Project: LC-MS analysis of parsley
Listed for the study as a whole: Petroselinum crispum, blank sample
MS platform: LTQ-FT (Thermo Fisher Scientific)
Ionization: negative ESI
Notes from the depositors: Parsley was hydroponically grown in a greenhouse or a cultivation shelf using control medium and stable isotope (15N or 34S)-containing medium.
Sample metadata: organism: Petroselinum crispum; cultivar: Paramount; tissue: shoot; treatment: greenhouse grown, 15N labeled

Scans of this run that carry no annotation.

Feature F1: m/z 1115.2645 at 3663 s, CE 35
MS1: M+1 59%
```
334.8561 → 340
502.2773 → 441
552.5026 → 310
736.6652 → 502
1027.2872 → 4158
1028.2942 → 10000
1071.2640 → 851
1072.2837 → 2937
```

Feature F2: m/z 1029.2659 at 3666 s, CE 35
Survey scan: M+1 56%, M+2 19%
```
334.8748 → 1545
441.7726 → 1390
562.9363 → 1223
616.9756 → 1283
736.7025 → 3389
790.6505 → 1195
985.2789 → 10000
1000.8734 → 1173
1008.8500 → 1389
1017.6406 → 1124
```

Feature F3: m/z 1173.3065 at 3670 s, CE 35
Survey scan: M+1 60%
```
381.0558 → 3618
552.5313 → 5103
613.7654 → 2219
736.7037 → 8540
789.3138 → 4570
826.3377 → 3306
948.4615 → 2450
1005.0033 → 2158
1126.9735 → 2145
1129.3318 → 10000
```

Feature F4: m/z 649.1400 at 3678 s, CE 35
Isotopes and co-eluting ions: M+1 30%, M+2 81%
```
203.1602 → 1129
231.2040 → 1175
315.7325 → 2546
334.8665 → 3462
424.9355 → 882
425.0211 → 1781
526.2920 → 1543
604.9109 → 1154
605.1514 → 10000
611.1307 → 916
```

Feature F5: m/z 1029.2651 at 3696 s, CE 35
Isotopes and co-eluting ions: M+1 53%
```
363.9371 → 932
381.0580 → 946
525.1892 → 1052
552.5355 → 2205
563.3167 → 1117
589.4823 → 936
736.7040 → 1887
985.2804 → 10000
986.0312 → 903
986.2850 → 2585
```

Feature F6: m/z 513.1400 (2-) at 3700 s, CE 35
```
163.0400 → 1793
291.0663 → 4414
325.0919 → 741
349.0930 → 9819
367.1038 → 10000
469.1518 → 1026
502.2989 → 859
552.5262 → 1764
659.1734 → 830
881.2515 → 2520
```

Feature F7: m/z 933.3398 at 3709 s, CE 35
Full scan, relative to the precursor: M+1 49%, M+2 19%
```
326.3903 → 2734
334.8676 → 5420
335.8668 → 3833
381.0600 → 4429
502.3050 → 5068
548.0294 → 3079
612.4772 → 2469
614.2023 → 2744
723.7775 → 3779
736.6973 → 10000
```

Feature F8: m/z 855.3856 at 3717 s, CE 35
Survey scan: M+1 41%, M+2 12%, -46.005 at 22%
```
315.7278 → 4739
331.7514 → 3135
502.1408 → 2788
502.1640 → 2593
502.2795 → 2502
526.3204 → 2554
552.5203 → 10000
614.4468 → 2355
722.0286 → 3064
736.6918 → 4185
```

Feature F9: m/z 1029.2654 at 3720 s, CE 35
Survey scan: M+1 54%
```
441.8079 → 641
502.2788 → 1065
552.5184 → 3337
582.1139 → 746
736.6877 → 3223
789.3068 → 809
789.6174 → 717
938.1376 → 746
975.7817 → 918
985.2794 → 10000
```

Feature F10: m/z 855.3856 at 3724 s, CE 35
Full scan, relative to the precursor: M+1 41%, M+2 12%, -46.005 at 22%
```
334.8585 → 5098
337.2794 → 2800
478.2387 → 3003
502.2862 → 8145
510.1107 → 3342
513.3759 → 3044
552.5154 → 10000
637.2781 → 2830
736.6741 → 5996
789.2874 → 4683
```

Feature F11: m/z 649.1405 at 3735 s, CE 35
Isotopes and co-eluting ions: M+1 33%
```
190.9071 → 981
297.9706 → 1885
303.9066 → 1198
334.8731 → 1746
552.5397 → 3857
605.1541 → 10000
605.2645 → 1505
634.5132 → 1028
634.7899 → 839
634.9553 → 1042
```

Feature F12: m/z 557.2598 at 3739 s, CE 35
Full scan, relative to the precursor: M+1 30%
```
513.1407 → 10000
```

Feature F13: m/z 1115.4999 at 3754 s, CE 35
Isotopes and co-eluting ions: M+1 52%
```
821.4003 → 345
838.4255 → 334
839.4171 → 10000
840.4170 → 500
985.4657 → 2421
1071.5262 → 346
1079.4868 → 337
1096.4908 → 584
1097.4989 → 3647
```

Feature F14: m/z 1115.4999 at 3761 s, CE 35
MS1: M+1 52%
```
839.4172 → 10000
840.4200 → 4167
985.4669 → 2715
986.4722 → 1057
1021.4572 → 302
1097.4990 → 4282
```

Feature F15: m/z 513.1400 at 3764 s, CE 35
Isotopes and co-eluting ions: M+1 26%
```
163.0402 → 1425
349.0928 → 10000
367.1044 → 540
469.1510 → 3833
502.2800 → 397
```

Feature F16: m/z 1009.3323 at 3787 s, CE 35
```
350.7398 → 2549
351.9527 → 2494
526.1526 → 2102
552.5120 → 10000
720.9642 → 4336
736.6823 → 9927
755.5966 → 5791
789.3098 → 4045
811.1831 → 2690
920.8488 → 5132
```

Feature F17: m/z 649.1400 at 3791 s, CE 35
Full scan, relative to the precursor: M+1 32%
```
186.0941 → 1166
191.9590 → 1158
282.7495 → 1334
282.7967 → 1147
409.2580 → 3884
450.9211 → 1090
502.2689 → 2428
517.1948 → 1161
552.4940 → 5122
605.1511 → 10000
```

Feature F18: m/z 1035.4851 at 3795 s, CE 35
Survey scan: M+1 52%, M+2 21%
```
309.0675 → 6855
409.2714 → 2010
502.2904 → 1205
736.6830 → 2178
789.2919 → 1479
849.6567 → 822
905.4495 → 1508
973.4556 → 7812
999.4697 → 5488
1017.4802 → 10000
```

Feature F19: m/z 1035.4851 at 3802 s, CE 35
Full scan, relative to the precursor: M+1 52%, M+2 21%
```
309.0673 → 10000
502.2868 → 913
552.5150 → 1639
736.6854 → 1304
905.4381 → 1537
920.8254 → 986
973.4590 → 4617
999.4674 → 2006
1017.4821 → 8535
1018.4890 → 1290
```

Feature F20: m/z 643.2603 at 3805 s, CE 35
```
176.9040 → 3022
203.0789 → 3413
230.2215 → 4761
315.7340 → 7534
409.2835 → 10000
502.3018 → 8525
511.8391 → 2991
525.9922 → 2756
526.0713 → 2935
599.2731 → 6597
```

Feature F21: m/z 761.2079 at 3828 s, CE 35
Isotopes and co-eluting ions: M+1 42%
```
427.1404 → 5063
469.1499 → 1263
509.1809 → 1335
552.5056 → 1398
571.1831 → 9014
573.1771 → 10000
615.1806 → 7656
617.1683 → 4380
655.2191 → 3250
717.2202 → 1993
```

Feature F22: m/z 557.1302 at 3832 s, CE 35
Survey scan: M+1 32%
```
471.1300 → 383
513.1407 → 10000
```

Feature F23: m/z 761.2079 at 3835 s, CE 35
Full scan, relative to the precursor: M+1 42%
```
427.1404 → 4263
571.1829 → 9814
572.1885 → 2024
573.1771 → 10000
574.1827 → 2219
615.1794 → 7837
616.1826 → 1932
617.1673 → 4924
655.2184 → 3020
717.2222 → 1725
```

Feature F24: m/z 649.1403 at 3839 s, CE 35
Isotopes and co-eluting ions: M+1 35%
```
187.8566 → 6147
381.0329 → 6543
406.8051 → 4900
409.3417 → 4395
413.3823 → 5088
491.9104 → 4768
502.3004 → 10000
566.1604 → 5923
613.9343 → 6919
632.2248 → 4797
```

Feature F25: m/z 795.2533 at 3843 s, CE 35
```
334.8503 → 2368
381.0400 → 2542
480.3979 → 1598
502.2669 → 2362
526.2025 → 1726
552.2321 → 1482
552.4980 → 3586
613.8813 → 3894
736.6525 → 4014
751.2618 → 10000
```

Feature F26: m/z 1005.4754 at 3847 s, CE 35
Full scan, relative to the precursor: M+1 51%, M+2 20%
```
273.9854 → 1366
309.0677 → 10000
381.0397 → 2371
409.2620 → 1691
502.2796 → 2181
552.5013 → 2981
736.6676 → 2979
789.2874 → 1626
920.8314 → 2040
987.4656 → 1520
```

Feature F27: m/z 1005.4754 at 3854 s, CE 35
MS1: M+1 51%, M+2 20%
```
309.0675 → 10000
315.7191 → 470
390.3488 → 329
552.5041 → 806
742.8787 → 319
882.5276 → 353
920.1106 → 365
920.8327 → 680
987.4623 → 936
```

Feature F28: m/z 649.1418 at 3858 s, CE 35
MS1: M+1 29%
```
199.0045 → 816
227.2845 → 785
260.2897 → 1038
334.7301 → 817
409.2695 → 1375
425.0195 → 1342
502.2753 → 2032
552.5024 → 3640
605.1525 → 10000
630.6059 → 1284
```

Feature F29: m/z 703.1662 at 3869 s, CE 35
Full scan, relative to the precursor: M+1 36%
```
204.7826 → 479
220.1375 → 587
381.0363 → 870
409.2581 → 959
538.1301 → 449
613.9144 → 754
647.6940 → 662
649.9632 → 784
659.1779 → 10000
660.1828 → 1228
```

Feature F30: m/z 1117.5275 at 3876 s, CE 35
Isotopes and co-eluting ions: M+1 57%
```
307.2085 → 2522
409.2676 → 4993
425.0135 → 3167
502.2860 → 2546
736.6776 → 4597
789.2990 → 4395
1011.4838 → 8027
1029.4984 → 10000
1073.1090 → 2573
1073.8909 → 2040
```

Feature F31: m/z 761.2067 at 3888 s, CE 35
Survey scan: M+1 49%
```
409.2777 → 1367
427.1400 → 4873
509.1809 → 1412
571.1833 → 8950
573.1777 → 10000
615.1810 → 7246
617.1675 → 4958
655.2202 → 3604
717.2248 → 1399
736.6923 → 1764
```

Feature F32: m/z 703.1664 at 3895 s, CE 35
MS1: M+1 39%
```
356.3169 → 2974
381.0761 → 3337
425.0348 → 3987
502.3188 → 4170
533.4389 → 2507
613.9406 → 6875
650.2182 → 2177
660.1838 → 4951
660.7832 → 2076
661.1879 → 10000
```

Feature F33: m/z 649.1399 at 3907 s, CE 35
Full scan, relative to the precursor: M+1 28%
```
171.8924 → 1089
283.9345 → 953
334.8655 → 2358
381.0505 → 1447
409.2792 → 2756
480.4118 → 1088
605.1525 → 10000
605.3085 → 920
605.4462 → 970
613.7614 → 1337
```

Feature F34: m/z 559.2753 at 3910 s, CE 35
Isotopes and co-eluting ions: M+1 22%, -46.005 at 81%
```
163.0121 → 651
381.0454 → 1267
406.4355 → 560
406.7534 → 604
409.2659 → 1132
469.5704 → 756
513.2712 → 10000
514.0627 → 773
514.1447 → 2346
515.1459 → 2297
```

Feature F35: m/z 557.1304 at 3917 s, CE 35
```
471.1302 → 348
513.1409 → 10000
```

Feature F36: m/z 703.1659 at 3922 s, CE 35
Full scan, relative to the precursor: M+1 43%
```
451.1407 → 693
615.1856 → 323
659.1776 → 10000
```

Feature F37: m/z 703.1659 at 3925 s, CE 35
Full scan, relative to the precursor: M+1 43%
```
451.1447 → 301
659.1782 → 10000
660.1829 → 425
```

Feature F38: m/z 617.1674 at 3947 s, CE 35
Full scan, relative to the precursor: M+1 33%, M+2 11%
```
155.9929 → 1042
259.0148 → 1376
320.2536 → 1285
334.8650 → 1583
381.0473 → 1884
409.1298 → 10000
453.1187 → 3416
471.1302 → 2450
543.7312 → 1339
573.1778 → 9048
```

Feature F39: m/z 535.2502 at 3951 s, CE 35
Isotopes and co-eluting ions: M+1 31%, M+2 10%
```
381.0481 → 670
409.2779 → 662
457.2732 → 10000
501.2625 → 2209
519.9053 → 376
```

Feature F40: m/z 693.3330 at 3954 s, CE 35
```
239.9648 → 4670
240.0466 → 3430
381.0579 → 3567
409.2949 → 9121
448.7032 → 4827
521.9119 → 3806
552.4870 → 4290
581.5857 → 10000
596.8773 → 3401
596.9813 → 4353
```

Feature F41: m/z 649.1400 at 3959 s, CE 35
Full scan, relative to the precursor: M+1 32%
```
211.8712 → 1254
211.8896 → 1221
381.0187 → 1217
381.0554 → 3643
436.7796 → 1621
436.9985 → 1368
437.2310 → 1223
491.6778 → 1193
502.3044 → 2771
605.1523 → 10000
```

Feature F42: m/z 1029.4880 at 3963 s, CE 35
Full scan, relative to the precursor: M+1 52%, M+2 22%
```
329.0374 → 2937
334.8633 → 4365
409.2752 → 6274
442.0755 → 2323
628.9584 → 2407
710.2997 → 2791
736.4210 → 2191
736.6849 → 10000
1009.7330 → 2717
1011.4790 → 7227
```

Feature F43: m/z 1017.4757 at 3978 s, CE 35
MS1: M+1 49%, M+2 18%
```
300.7888 → 2625
309.0672 → 10000
409.2592 → 2959
409.2775 → 2969
441.9900 → 2375
447.3274 → 2069
565.2545 → 2311
650.0464 → 3298
736.6819 → 4221
838.2166 → 2255
```

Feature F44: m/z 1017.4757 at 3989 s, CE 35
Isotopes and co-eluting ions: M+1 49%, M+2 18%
```
309.0677 → 10000
339.6942 → 4260
409.2600 → 7808
419.8674 → 4146
608.1377 → 5361
736.6534 → 8823
789.2711 → 7432
790.0594 → 5352
872.6294 → 4424
1005.9942 → 5474
```

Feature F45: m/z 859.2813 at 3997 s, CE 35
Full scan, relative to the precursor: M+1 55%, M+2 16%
```
727.2403 → 10000
```

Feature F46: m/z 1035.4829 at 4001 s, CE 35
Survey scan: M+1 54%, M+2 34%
```
387.8698 → 2524
387.9252 → 2234
397.2677 → 2803
421.8004 → 2242
480.1529 → 2111
525.8959 → 1926
590.3833 → 2776
690.3784 → 1932
736.6857 → 10000
850.2303 → 2312
```

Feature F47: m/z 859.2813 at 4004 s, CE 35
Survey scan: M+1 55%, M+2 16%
```
260.8967 → 1262
381.0514 → 1427
502.2951 → 1510
609.3993 → 1050
644.8390 → 951
720.4277 → 1141
727.2407 → 1482
728.2418 → 10000
736.6964 → 3210
789.3210 → 2368
```

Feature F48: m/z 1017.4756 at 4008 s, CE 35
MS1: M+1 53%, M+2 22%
```
381.0482 → 10000
408.8827 → 3884
409.2712 → 7036
479.9940 → 4819
480.2054 → 4177
486.2866 → 3574
736.3017 → 4319
736.7681 → 3992
771.0296 → 4905
919.6144 → 3909
```

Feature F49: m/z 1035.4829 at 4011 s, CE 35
```
399.3007 → 2812
400.7697 → 2656
409.2799 → 6538
471.1361 → 2644
581.6238 → 3418
613.5594 → 3413
692.6486 → 2600
736.7004 → 10000
789.3179 → 3564
920.8600 → 5430
```

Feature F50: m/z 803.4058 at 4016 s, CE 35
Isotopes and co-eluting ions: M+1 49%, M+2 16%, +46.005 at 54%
```
236.9050 → 363
267.8585 → 434
381.0671 → 471
409.2863 → 778
425.0325 → 487
469.7335 → 398
591.2657 → 2036
609.2744 → 864
655.5674 → 491
785.3987 → 10000
```

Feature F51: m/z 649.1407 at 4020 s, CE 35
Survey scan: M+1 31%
```
234.8239 → 1203
334.8734 → 2605
379.2091 → 1631
409.2860 → 2435
448.4359 → 1119
457.7540 → 1218
457.9030 → 1169
458.0670 → 1317
569.3218 → 1263
605.1533 → 10000
```

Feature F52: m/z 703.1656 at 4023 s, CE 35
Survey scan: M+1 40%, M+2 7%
```
659.1782 → 10000
```

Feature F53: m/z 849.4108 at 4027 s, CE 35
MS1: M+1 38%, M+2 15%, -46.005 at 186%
```
227.1849 → 2542
381.0523 → 3362
409.2868 → 4883
480.4287 → 4563
498.6544 → 2522
526.2275 → 6787
572.7516 → 3618
690.0788 → 3037
736.6906 → 10000
789.3284 → 4873
```

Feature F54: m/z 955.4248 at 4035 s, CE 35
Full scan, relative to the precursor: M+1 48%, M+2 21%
```
775.4011 → 814
807.3790 → 2729
833.3951 → 454
835.4262 → 3120
865.3853 → 555
867.3989 → 10000
877.4507 → 373
893.4160 → 1415
895.4066 → 4062
937.4167 → 396
```

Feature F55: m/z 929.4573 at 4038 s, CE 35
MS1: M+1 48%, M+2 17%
```
302.2988 → 2046
315.7256 → 3311
334.8618 → 2673
409.2740 → 3462
480.4719 → 2468
483.5873 → 2295
526.2198 → 2456
581.5651 → 2308
823.4232 → 10000
911.4547 → 9849
```

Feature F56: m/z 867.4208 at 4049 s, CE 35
```
283.2318 → 2815
334.8011 → 2698
356.4351 → 4478
381.0320 → 4233
472.0851 → 2756
480.4386 → 5386
534.7707 → 3186
613.8421 → 3821
650.0054 → 5942
736.6342 → 10000
```

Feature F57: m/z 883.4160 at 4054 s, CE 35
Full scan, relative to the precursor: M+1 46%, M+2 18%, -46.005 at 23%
```
266.8797 → 6440
334.8510 → 8296
409.2630 → 10000
421.0058 → 4182
480.4020 → 4656
517.3101 → 4958
617.8881 → 4619
650.3010 → 4470
736.6599 → 8350
810.3929 → 4285
```

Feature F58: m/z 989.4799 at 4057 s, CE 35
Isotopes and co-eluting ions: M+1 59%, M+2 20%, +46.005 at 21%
```
309.0258 → 590
309.0676 → 10000
383.2448 → 867
409.2530 → 826
418.5061 → 679
736.6638 → 1494
750.4904 → 562
751.1895 → 596
789.2852 → 1255
902.1842 → 628
```

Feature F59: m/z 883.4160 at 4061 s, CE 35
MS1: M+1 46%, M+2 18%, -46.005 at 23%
```
301.2075 → 4055
334.8585 → 6504
381.0376 → 9980
394.6520 → 3818
409.2626 → 7227
472.8993 → 4165
473.0917 → 4475
502.2822 → 10000
536.3631 → 3958
736.6691 → 6460
```

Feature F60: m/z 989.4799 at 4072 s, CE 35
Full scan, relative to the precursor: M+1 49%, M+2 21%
```
287.9312 → 2458
309.0671 → 10000
497.6942 → 2311
502.2842 → 3352
540.6675 → 2588
552.5486 → 2947
736.6689 → 3987
789.3046 → 5469
881.2692 → 3140
920.8365 → 5767
```

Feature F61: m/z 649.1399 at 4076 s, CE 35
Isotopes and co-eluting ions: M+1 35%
```
178.0264 → 1327
315.7250 → 2876
376.8012 → 1769
381.0440 → 3115
409.2658 → 1680
442.0075 → 3105
502.2798 → 2433
553.6199 → 1294
605.1553 → 10000
641.5075 → 1313
```

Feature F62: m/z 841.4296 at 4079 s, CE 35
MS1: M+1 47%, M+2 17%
```
284.6875 → 4648
334.8574 → 4771
409.1012 → 3330
409.2826 → 5562
473.0403 → 3372
502.2942 → 6831
503.2036 → 7007
523.6804 → 4971
567.8264 → 4121
736.6964 → 10000
```

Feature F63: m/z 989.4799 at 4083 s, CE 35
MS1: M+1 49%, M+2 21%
```
369.4130 → 2244
372.2707 → 1997
381.0634 → 4370
521.7067 → 2032
532.4132 → 2327
674.3713 → 2385
736.7012 → 10000
755.0558 → 2152
956.0146 → 2111
956.4880 → 2025
```

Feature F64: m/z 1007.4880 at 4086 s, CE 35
```
384.0283 → 3037
425.0108 → 3931
515.5363 → 2042
569.4493 → 1753
577.3087 → 1920
581.2292 → 2205
736.5204 → 1792
736.6729 → 10000
782.9972 → 1851
849.4798 → 2866
```

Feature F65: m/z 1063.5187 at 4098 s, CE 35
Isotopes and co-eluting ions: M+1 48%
```
300.8918 → 2783
308.9814 → 2236
309.0686 → 7554
352.4149 → 2385
409.2744 → 6313
427.4135 → 2253
649.3822 → 2971
649.6048 → 2048
736.6828 → 10000
920.8531 → 3481
```

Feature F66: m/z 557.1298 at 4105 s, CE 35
```
381.0540 → 646
471.1256 → 323
508.3652 → 306
513.1407 → 10000
```

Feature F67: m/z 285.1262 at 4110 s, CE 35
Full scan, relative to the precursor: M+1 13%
```
108.9908 → 2238
112.0260 → 2627
114.1466 → 2006
241.1992 → 7046
267.0179 → 10000
267.1617 → 3022
267.1783 → 3418
267.1962 → 3159
268.9429 → 9614
269.1593 → 2156
```

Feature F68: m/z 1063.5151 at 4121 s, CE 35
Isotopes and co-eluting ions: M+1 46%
```
302.6799 → 3584
409.2683 → 10000
460.5067 → 3616
488.3484 → 4858
502.2804 → 7988
736.6771 → 7393
789.2943 → 8140
794.4634 → 3884
849.6131 → 4514
849.9980 → 9365
```

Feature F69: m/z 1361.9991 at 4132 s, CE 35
```
409.2647 → 5439
425.0038 → 5171
641.2286 → 2710
649.8712 → 3152
736.6678 → 10000
796.5631 → 3291
796.9543 → 2681
1104.9993 → 6553
1258.4945 → 2864
1309.4161 → 2625
```

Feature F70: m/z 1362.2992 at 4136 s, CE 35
```
409.2471 → 6514
419.3253 → 4907
422.3940 → 3604
425.7565 → 3442
460.3907 → 3250
502.2658 → 7139
526.1592 → 6709
783.5292 → 3276
789.2754 → 10000
966.8311 → 3203
```

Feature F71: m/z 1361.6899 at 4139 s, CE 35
```
381.0305 → 6069
409.2525 → 7759
429.7474 → 3535
480.3520 → 3472
526.2130 → 4868
736.6573 → 10000
789.2808 → 6113
849.9914 → 7539
880.4163 → 3984
1104.9651 → 9248
```

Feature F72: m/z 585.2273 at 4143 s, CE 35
```
306.0715 → 974
381.0347 → 2096
409.2603 → 2415
422.0804 → 966
495.3272 → 1375
502.2721 → 1578
540.2333 → 1487
541.2385 → 10000
541.6789 → 1112
541.9095 → 941
```

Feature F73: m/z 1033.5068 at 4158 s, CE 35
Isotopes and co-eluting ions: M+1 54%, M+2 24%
```
309.0687 → 10000
381.0502 → 6450
406.1234 → 2651
409.2757 → 2588
440.1824 → 2839
555.8251 → 2583
621.2642 → 2203
822.6217 → 2559
823.3027 → 2291
850.0151 → 4956
```

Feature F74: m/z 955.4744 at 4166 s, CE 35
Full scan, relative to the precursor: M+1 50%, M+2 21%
```
309.1329 → 538
327.1530 → 2534
545.2361 → 781
563.2451 → 807
823.4588 → 1294
849.4390 → 5029
867.4487 → 10000
893.4645 → 669
911.4899 → 1848
937.4702 → 4456
```

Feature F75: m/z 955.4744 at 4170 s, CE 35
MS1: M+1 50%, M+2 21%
```
327.1543 → 1949
381.0343 → 2067
409.2564 → 1479
849.4393 → 3135
850.4452 → 3735
867.4505 → 6689
868.4527 → 10000
912.4907 → 1625
937.4609 → 2852
938.4704 → 4475
```

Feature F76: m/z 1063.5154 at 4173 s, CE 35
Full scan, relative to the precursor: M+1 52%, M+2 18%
```
356.4353 → 10000
381.0151 → 7993
538.3423 → 5273
552.4626 → 4868
552.5064 → 5566
627.5530 → 5054
789.2888 → 5767
834.8331 → 5386
849.9741 → 9521
920.8000 → 5737
```

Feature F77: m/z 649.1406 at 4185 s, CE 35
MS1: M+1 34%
```
217.0184 → 1158
274.9868 → 1329
275.1342 → 1265
395.2124 → 1346
409.2634 → 1973
431.1382 → 2571
441.8890 → 1219
442.0061 → 1665
480.4384 → 3159
605.1518 → 10000
```

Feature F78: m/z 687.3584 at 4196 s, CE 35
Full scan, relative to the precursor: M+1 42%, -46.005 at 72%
```
279.2326 → 8989
280.2364 → 8105
334.8666 → 5581
381.0556 → 9800
502.3000 → 10000
525.8157 → 3862
604.0294 → 4622
604.1837 → 4629
647.5182 → 5581
675.8664 → 4470
```

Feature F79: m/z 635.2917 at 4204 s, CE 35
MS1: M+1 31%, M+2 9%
```
213.0793 → 1093
257.0697 → 2817
274.0832 → 1238
275.0801 → 10000
299.0564 → 1641
359.2053 → 919
374.0809 → 693
502.2810 → 980
574.3304 → 822
590.7310 → 672
```

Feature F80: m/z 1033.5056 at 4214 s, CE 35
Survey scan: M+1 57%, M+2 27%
```
309.0673 → 10000
334.2669 → 3872
409.2590 → 6147
458.4889 → 4224
559.2433 → 3823
581.6061 → 6240
594.4618 → 3667
689.7731 → 2903
751.2006 → 2930
849.9893 → 8687
```

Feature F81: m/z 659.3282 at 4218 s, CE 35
```
340.9873 → 6011
351.0258 → 4182
365.9653 → 5391
381.0447 → 8984
381.0775 → 4553
409.2729 → 10000
455.7078 → 6284
487.9076 → 4231
502.2891 → 8970
596.7123 → 5146
```

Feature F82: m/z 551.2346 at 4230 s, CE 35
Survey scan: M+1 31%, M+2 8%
```
309.0687 → 7847
309.1085 → 4692
334.8682 → 9131
362.7225 → 4731
409.2867 → 9893
424.4096 → 4949
426.2704 → 8057
434.6651 → 5210
456.1550 → 9717
502.2986 → 10000
```

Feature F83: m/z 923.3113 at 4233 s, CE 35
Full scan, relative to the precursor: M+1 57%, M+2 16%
```
315.7297 → 317
381.0539 → 454
727.2399 → 10000
850.0384 → 520
```

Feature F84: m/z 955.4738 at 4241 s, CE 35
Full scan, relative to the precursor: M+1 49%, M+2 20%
```
327.1536 → 1614
545.2334 → 1443
677.2442 → 627
739.4248 → 556
823.4613 → 1069
849.4359 → 5181
867.4498 → 10000
893.4567 → 935
911.4865 → 1998
937.4706 → 4749
```

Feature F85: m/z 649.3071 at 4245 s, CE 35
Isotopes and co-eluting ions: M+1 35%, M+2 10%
```
257.0694 → 1627
274.0828 → 1028
275.0802 → 10000
373.2213 → 780
381.0533 → 315
```

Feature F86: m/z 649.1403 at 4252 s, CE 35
```
222.1504 → 796
234.2921 → 863
257.0697 → 1790
274.0834 → 1649
275.0803 → 10000
315.7147 → 690
334.8582 → 681
373.2220 → 1177
461.7000 → 776
480.4413 → 867
```

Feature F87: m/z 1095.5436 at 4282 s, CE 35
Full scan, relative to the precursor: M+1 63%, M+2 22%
```
315.7339 → 2357
381.0548 → 2944
480.3401 → 2308
850.0380 → 2061
963.5328 → 2573
989.4968 → 6694
1004.5871 → 2123
1007.2788 → 1986
1007.5239 → 10000
1077.5431 → 6108
```

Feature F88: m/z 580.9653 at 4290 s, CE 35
```
158.9514 → 3484
220.2689 → 3584
272.8368 → 7310
272.8740 → 6060
344.3529 → 3298
370.2420 → 3391
404.0580 → 3862
409.2295 → 4465
409.2833 → 10000
547.7714 → 3516
```

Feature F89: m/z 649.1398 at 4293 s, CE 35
```
409.2699 → 10000
461.7243 → 3369
493.9103 → 3059
581.2642 → 3809
598.6479 → 2593
599.0524 → 2498
603.8674 → 3542
623.4724 → 2378
624.4227 → 2235
624.5181 → 2262
```

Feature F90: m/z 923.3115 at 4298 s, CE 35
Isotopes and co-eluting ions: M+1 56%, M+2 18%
```
551.1917 → 998
567.1871 → 1515
727.2402 → 10000
729.2576 → 1830
741.2534 → 650
747.2672 → 6431
781.2532 → 3633
875.2948 → 4844
887.2969 → 807
905.3045 → 7812
```

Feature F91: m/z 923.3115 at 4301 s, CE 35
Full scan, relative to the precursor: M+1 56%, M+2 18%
```
727.2388 → 4634
728.2439 → 10000
730.2586 → 1221
747.2656 → 1382
748.2715 → 4766
781.2468 → 1187
782.2551 → 3384
876.2994 → 5151
905.3039 → 1254
906.3087 → 9248
```

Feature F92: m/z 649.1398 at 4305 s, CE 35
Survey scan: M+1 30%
```
280.0878 → 1930
381.0480 → 3540
409.2750 → 5894
425.0108 → 3142
440.0644 → 2350
480.5580 → 2368
502.2893 → 4270
526.3439 → 2389
581.6655 → 1692
605.1491 → 10000
```

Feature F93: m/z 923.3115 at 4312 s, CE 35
```
371.2546 → 3765
409.2553 → 6377
409.2894 → 3921
413.8916 → 3923
480.4296 → 7188
502.3080 → 6074
526.1840 → 9307
581.6046 → 10000
850.0111 → 7544
907.9548 → 3677
```

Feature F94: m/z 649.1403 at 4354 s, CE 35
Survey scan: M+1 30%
```
381.0356 → 1913
409.2589 → 2476
450.7016 → 1489
480.4358 → 4683
526.1876 → 3315
576.1887 → 1757
576.6940 → 1382
594.3782 → 1368
605.1508 → 10000
639.2379 → 1580
```

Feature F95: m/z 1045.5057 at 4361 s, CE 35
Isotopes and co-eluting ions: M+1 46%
```
334.8154 → 4905
334.8506 → 5620
372.7042 → 5688
400.2487 → 7524
409.2576 → 8130
480.4132 → 8867
480.4479 → 10000
613.7973 → 4695
862.1883 → 8188
882.8817 → 4946
```

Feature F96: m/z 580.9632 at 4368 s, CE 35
```
156.1796 → 3054
188.8962 → 4280
196.9981 → 3171
220.7773 → 3413
282.2128 → 3245
381.0458 → 7329
389.8787 → 4399
409.2813 → 10000
415.3004 → 4731
480.4561 → 5933
```

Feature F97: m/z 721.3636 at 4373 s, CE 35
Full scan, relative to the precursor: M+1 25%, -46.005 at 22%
```
185.1703 → 2487
290.7563 → 2158
290.8036 → 2067
381.0458 → 2065
390.0664 → 2158
409.2743 → 5562
479.2016 → 2725
480.4516 → 10000
517.0809 → 3342
675.3595 → 3970
```

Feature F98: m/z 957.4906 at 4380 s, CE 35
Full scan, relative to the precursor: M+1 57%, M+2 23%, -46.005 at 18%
```
315.1511 → 2993
359.9794 → 2886
409.2871 → 7114
480.4633 → 10000
518.3200 → 3052
526.2482 → 3201
690.2693 → 3306
789.3242 → 4780
855.5322 → 3916
855.7368 → 3435
```

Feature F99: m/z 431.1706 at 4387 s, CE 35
```
296.7529 → 5371
315.7086 → 5059
315.7428 → 8496
342.9632 → 6094
380.8885 → 4929
387.1860 → 4902
395.4034 → 5625
409.2716 → 10000
409.2950 → 8979
424.6692 → 9424
```

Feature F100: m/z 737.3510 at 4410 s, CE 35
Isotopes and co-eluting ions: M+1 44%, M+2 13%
```
233.0579 → 3005
251.0710 → 10000
266.7333 → 3528
315.7224 → 2690
334.8595 → 4492
381.0404 → 5806
394.6534 → 3853
396.7944 → 2891
396.8330 → 2949
480.4407 → 6343
```
